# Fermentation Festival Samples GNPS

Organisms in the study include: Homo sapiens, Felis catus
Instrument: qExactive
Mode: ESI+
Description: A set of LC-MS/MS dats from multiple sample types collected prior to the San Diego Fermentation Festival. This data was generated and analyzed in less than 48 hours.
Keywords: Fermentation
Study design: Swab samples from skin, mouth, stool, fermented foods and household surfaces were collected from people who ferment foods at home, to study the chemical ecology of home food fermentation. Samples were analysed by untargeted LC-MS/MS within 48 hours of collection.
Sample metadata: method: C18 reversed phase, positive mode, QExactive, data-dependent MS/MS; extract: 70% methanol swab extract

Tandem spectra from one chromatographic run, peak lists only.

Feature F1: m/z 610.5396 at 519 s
[
107.0859 -- 41
109.1015 -- 92
111.1170 -- 47
121.1012 -- 82
123.1169 -- 77
133.1012 -- 50
135.1169 -- 40
137.1323 -- 54
147.1169 -- 51
149.1325 -- 61
155.1429 -- 67
161.1319 -- 51
163.1477 -- 44
175.1478 -- 30
179.1430 -- 26
243.2102 -- 28
245.2261 -- 100
261.2215 -- 32
263.2367 -- 86
279.2312 -- 87
281.2467 -- 45
299.2576 -- 38
]

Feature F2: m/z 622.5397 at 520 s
[
105.0701 -- 30
107.0858 -- 73
109.1015 -- 77
119.0856 -- 41
121.1013 -- 93
123.1171 -- 32
131.0854 -- 24
133.1012 -- 63
135.1168 -- 100
147.1166 -- 55
149.1323 -- 75
159.1166 -- 38
161.1321 -- 46
163.1480 -- 37
175.1480 -- 46
217.1946 -- 45
241.1946 -- 39
259.2051 -- 65
261.2210 -- 29
277.2158 -- 75
279.2314 -- 49
305.2478 -- 28
]

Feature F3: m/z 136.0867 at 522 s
[
107.0609 -- 2
108.0561 -- 2
108.0897 -- 1
109.0107 -- 2
109.0763 -- 26
119.0605 -- 6
121.0649 -- 1
136.0869 -- 100
]

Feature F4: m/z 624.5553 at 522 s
[
107.0858 -- 19
109.1014 -- 43
111.1171 -- 36
121.1013 -- 25
123.1169 -- 39
133.1012 -- 31
135.1168 -- 24
137.1324 -- 17
141.1273 -- 50
147.1167 -- 27
149.1325 -- 22
151.1117 -- 20
161.1323 -- 35
163.1480 -- 25
165.1273 -- 20
175.1480 -- 25
179.1429 -- 22
245.2260 -- 100
253.2522 -- 25
263.2365 -- 81
281.2470 -- 26
299.2575 -- 55
]

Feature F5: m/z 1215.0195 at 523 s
[
303.2292 -- 1
328.2613 -- 4
349.2706 -- 20
608.5007 -- 98
609.5058 -- 1
629.5108 -- 100
]

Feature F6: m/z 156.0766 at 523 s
[
110.0716 -- 100
111.0918 -- 3
112.0874 -- 4
114.0664 -- 21
115.0505 -- 3
124.0995 -- 3
139.0741 -- 26
139.1057 -- 3
139.1229 -- 7
156.0793 -- 13
]

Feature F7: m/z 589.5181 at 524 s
[
105.0702 -- 30
107.0858 -- 48
109.1014 -- 100
111.1170 -- 24
119.0857 -- 49
121.1013 -- 67
123.1169 -- 65
133.1011 -- 74
135.1168 -- 48
137.0960 -- 21
137.1323 -- 26
147.1167 -- 57
149.1324 -- 39
151.1116 -- 21
151.1479 -- 22
161.1323 -- 60
163.1479 -- 40
175.1479 -- 41
189.1637 -- 22
245.2260 -- 81
263.2367 -- 46
283.2625 -- 37
]

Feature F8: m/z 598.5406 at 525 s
[
107.0858 -- 13
109.1015 -- 36
121.1013 -- 25
123.1169 -- 26
131.0856 -- 8
133.1011 -- 9
135.1168 -- 16
137.1325 -- 21
139.1117 -- 22
147.1167 -- 10
149.0961 -- 8
149.1324 -- 14
151.1480 -- 10
159.1168 -- 10
161.1323 -- 8
163.1479 -- 10
173.1321 -- 15
177.1275 -- 7
243.2106 -- 22
261.2210 -- 36
279.2315 -- 100
307.2627 -- 17
]

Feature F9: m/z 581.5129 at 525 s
[
107.0858 -- 27
109.1015 -- 67
121.1014 -- 48
123.1170 -- 38
131.0856 -- 16
133.1012 -- 20
135.1168 -- 31
137.1324 -- 30
139.1117 -- 37
145.1011 -- 13
147.1167 -- 21
149.0960 -- 12
149.1324 -- 25
151.1482 -- 16
159.1168 -- 17
161.1324 -- 16
163.1480 -- 19
173.1323 -- 25
187.1481 -- 12
243.2106 -- 28
261.2209 -- 45
279.2315 -- 100
]

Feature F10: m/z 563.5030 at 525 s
[
105.0706 -- 13
107.0858 -- 35
109.1015 -- 100
121.1014 -- 38
123.1169 -- 57
131.0854 -- 24
133.1013 -- 16
135.1168 -- 42
137.1323 -- 37
145.1012 -- 18
147.1168 -- 17
149.1323 -- 25
151.1480 -- 20
159.1167 -- 26
161.1322 -- 14
163.1115 -- 14
163.1479 -- 24
173.1322 -- 36
177.1635 -- 17
187.1481 -- 16
243.2107 -- 22
261.2212 -- 26
]

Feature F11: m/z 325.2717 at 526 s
[
107.0858 -- 51
109.1014 -- 83
121.1013 -- 97
123.1169 -- 40
125.0962 -- 14
131.0856 -- 24
133.1012 -- 20
135.1167 -- 48
137.1324 -- 35
139.1117 -- 100
145.1012 -- 14
147.1166 -- 27
149.0961 -- 20
149.1319 -- 20
161.1322 -- 15
163.1482 -- 14
173.1322 -- 21
233.2262 -- 14
243.2105 -- 28
251.2379 -- 16
261.2206 -- 62
279.2314 -- 96
]

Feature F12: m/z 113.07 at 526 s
[
103.9554 -- 3
113.0714 -- 100
]

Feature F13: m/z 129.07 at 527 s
[
101.0714 -- 3
111.0808 -- 6
111.0917 -- 9
112.0953 -- 100
]

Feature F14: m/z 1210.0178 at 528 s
[
347.2553 -- 24
603.4950 -- 73
629.5111 -- 100
]

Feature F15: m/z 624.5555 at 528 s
[
107.0858 -- 30
109.1014 -- 79
121.1013 -- 41
123.1169 -- 40
125.0962 -- 27
131.0857 -- 16
133.1011 -- 15
135.1168 -- 49
137.1324 -- 36
147.1167 -- 15
149.1326 -- 26
151.1482 -- 20
155.1065 -- 20
159.1167 -- 17
161.1324 -- 18
163.1479 -- 21
173.1169 -- 16
173.1324 -- 29
243.2104 -- 35
261.2208 -- 59
279.2315 -- 100
307.2626 -- 23
]

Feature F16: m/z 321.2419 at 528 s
[
107.0860 -- 7
109.1013 -- 9
119.0857 -- 15
123.0807 -- 11
125.0961 -- 7
133.1015 -- 10
135.0808 -- 8
137.0960 -- 8
145.1009 -- 14
147.0807 -- 9
149.0961 -- 16
151.1116 -- 100
159.1165 -- 11
161.0960 -- 9
163.1115 -- 33
165.1272 -- 22
177.1272 -- 27
187.1117 -- 8
205.1221 -- 7
257.1903 -- 9
275.2000 -- 41
321.2415 -- 10
]

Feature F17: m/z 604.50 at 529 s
[
105.0703 -- 2
107.0858 -- 4
108.0894 -- 1
109.1012 -- 4
110.1046 -- 2
119.0854 -- 2
121.1011 -- 4
122.1047 -- 2
123.1168 -- 2
133.1014 -- 1
135.1166 -- 5
136.1202 -- 3
149.1324 -- 2
150.1357 -- 2
161.1322 -- 1
255.2314 -- 100
347.2552 -- 14
348.2585 -- 18
604.4986 -- 88
]

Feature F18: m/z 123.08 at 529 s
[
117.0044 -- 3
123.0794 -- 100
]

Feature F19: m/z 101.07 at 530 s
[
101.0349 -- 81
101.0713 -- 100
101.0792 -- 16
101.1076 -- 50
]

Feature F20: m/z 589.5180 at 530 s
[
107.0857 -- 42
109.1013 -- 100
119.0855 -- 24
121.1012 -- 83
123.1169 -- 50
131.0854 -- 32
133.1012 -- 21
135.1167 -- 80
137.1324 -- 39
145.1012 -- 26
147.1166 -- 19
149.1322 -- 43
151.1480 -- 21
159.1166 -- 27
161.1321 -- 17
163.1114 -- 19
163.1483 -- 33
173.1321 -- 43
177.1276 -- 25
243.2108 -- 30
261.2198 -- 25
333.2395 -- 19
]

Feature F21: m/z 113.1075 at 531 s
[
113.0599 -- 13
113.0713 -- 47
113.0837 -- 12
113.0904 -- 66
113.1075 -- 100
]

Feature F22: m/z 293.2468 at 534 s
[
105.0701 -- 9
107.0858 -- 23
109.1015 -- 100
119.0855 -- 11
121.1013 -- 29
123.1170 -- 49
131.0856 -- 18
133.1009 -- 11
135.1166 -- 25
137.1325 -- 27
145.1012 -- 13
147.1167 -- 15
149.1325 -- 20
151.1478 -- 12
159.1166 -- 19
163.1481 -- 14
173.1323 -- 30
177.1637 -- 9
187.1483 -- 13
243.2115 -- 18
261.2212 -- 14
293.2482 -- 15
]

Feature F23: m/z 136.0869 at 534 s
[
109.0112 -- 2
109.0764 -- 25
116.0164 -- 1
119.0608 -- 8
121.0644 -- 1
136.0868 -- 100
]

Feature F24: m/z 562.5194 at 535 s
[
280.2631 -- 2
282.2788 -- 100
283.2626 -- 5
300.2892 -- 14
306.2787 -- 51
307.2621 -- 1
324.2891 -- 4
]

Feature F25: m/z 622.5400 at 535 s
[
105.0703 -- 24
107.0859 -- 39
109.1015 -- 47
119.0855 -- 30
121.1012 -- 44
123.1169 -- 23
125.0961 -- 27
133.1014 -- 32
135.1168 -- 49
139.1117 -- 40
147.1166 -- 40
149.1322 -- 46
151.1116 -- 21
155.1066 -- 23
161.1328 -- 31
163.1478 -- 18
165.1270 -- 19
173.1175 -- 40
175.1480 -- 26
241.1954 -- 21
259.2053 -- 28
277.2163 -- 100
]

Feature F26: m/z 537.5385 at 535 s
[
281.2672 -- 3
281.2947 -- 21
282.2788 -- 100
283.2828 -- 4
299.0611 -- 4
299.3054 -- 14
300.0618 -- 2
309.2978 -- 1
]

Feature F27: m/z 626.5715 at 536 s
[
107.0858 -- 21
109.1014 -- 41
111.1171 -- 39
119.0856 -- 19
121.1013 -- 27
123.1169 -- 34
133.1012 -- 30
135.1167 -- 24
141.1272 -- 47
147.1168 -- 25
149.1325 -- 27
161.1322 -- 30
163.1480 -- 24
165.1273 -- 19
175.1479 -- 25
179.1430 -- 20
179.1791 -- 16
245.2261 -- 100
253.2521 -- 25
263.2366 -- 78
281.2473 -- 28
299.2578 -- 56
]

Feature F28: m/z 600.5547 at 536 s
[
109.1015 -- 51
111.1170 -- 42
119.0856 -- 20
121.1014 -- 34
123.1169 -- 48
133.1011 -- 30
135.1168 -- 29
141.1273 -- 51
147.1167 -- 36
149.1326 -- 27
161.1323 -- 34
163.1479 -- 21
165.1275 -- 22
175.1482 -- 27
179.1430 -- 21
179.1792 -- 22
189.1639 -- 21
245.2260 -- 100
253.2521 -- 30
263.2367 -- 85
281.2472 -- 31
299.2580 -- 52
]

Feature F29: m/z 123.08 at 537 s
[
116.0997 -- 3
123.0795 -- 100
]

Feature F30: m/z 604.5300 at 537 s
[
105.0702 -- 22
107.0858 -- 40
109.1014 -- 100
119.0857 -- 23
121.1014 -- 68
123.1169 -- 65
133.1013 -- 44
135.1168 -- 57
137.1325 -- 28
147.1169 -- 42
149.1324 -- 50
159.1167 -- 22
161.1327 -- 46
163.1479 -- 36
173.1322 -- 26
175.1483 -- 26
243.2106 -- 34
245.2263 -- 38
261.2209 -- 45
263.2359 -- 27
306.2787 -- 24
322.2736 -- 32
]
